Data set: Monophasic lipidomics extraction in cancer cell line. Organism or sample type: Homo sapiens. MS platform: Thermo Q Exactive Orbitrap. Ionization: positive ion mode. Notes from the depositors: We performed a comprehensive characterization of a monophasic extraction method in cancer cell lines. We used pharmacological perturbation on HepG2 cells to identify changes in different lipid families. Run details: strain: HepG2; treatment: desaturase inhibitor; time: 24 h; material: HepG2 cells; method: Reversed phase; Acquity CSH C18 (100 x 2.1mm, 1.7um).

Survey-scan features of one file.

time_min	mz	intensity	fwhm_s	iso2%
12.58	722.6679	4.1e5	5	17
12.58	727.6230	2.3e5	5	-
12.62	675.5916	5.2e5	4	11
12.62	670.6365	4.1e5	5	11
12.62	714.6568	3.0e5	5	-
12.67	796.7574	3.7e5	3	15
12.70	666.6775	1.3e6	4	12
12.72	717.6016	6.9e5	4	13
12.72	796.7404	6.5e5	5	16
12.72	397.3107	2.6e5	5	-
12.73	712.6462	2.6e6	4	13
12.73	782.7245	1.7e6	5	17
12.73	636.6664	1.2e6	4	13
12.73	723.7713	6.4e5	4	17
12.73	835.8234	3.7e5	4	24
12.73	748.7187	3.3e5	4	20
12.73	737.7870	2.7e5	4	-
12.75	924.7812	3.0e5	5	23
12.75	896.7483	2.7e5	5	26
12.75	849.8395	2.4e5	6	-
12.76	738.6620	4.1e6	8	14
12.76	887.6892	3.6e6	5	23
12.76	808.7402	2.4e6	8	15
12.76	903.6630	1.4e6	5	27
12.76	864.7011	1.1e6	5	36
12.76	743.6172	9.9e5	8	13
12.76	822.7560	9.7e5	7	18
12.76	909.7448	9.0e5	4	-
12.76	479.3936	5.8e5	145	-
12.76	1007.6483	3.4e5	4	20
12.76	927.6275	2.9e5	5	59
12.76	710.7026	2.8e5	5	-
12.77	492.4058	7.0e5	145	8
12.78	681.5826	1.1e6	6	12
12.78	951.8037	7.2e5	7	28
12.78	861.8400	5.1e5	5	-
12.78	774.7346	4.1e5	5	-
12.78	880.7198	3.9e5	7	-
12.78	965.8197	3.2e5	7	-
12.78	875.8561	2.6e5	6	22
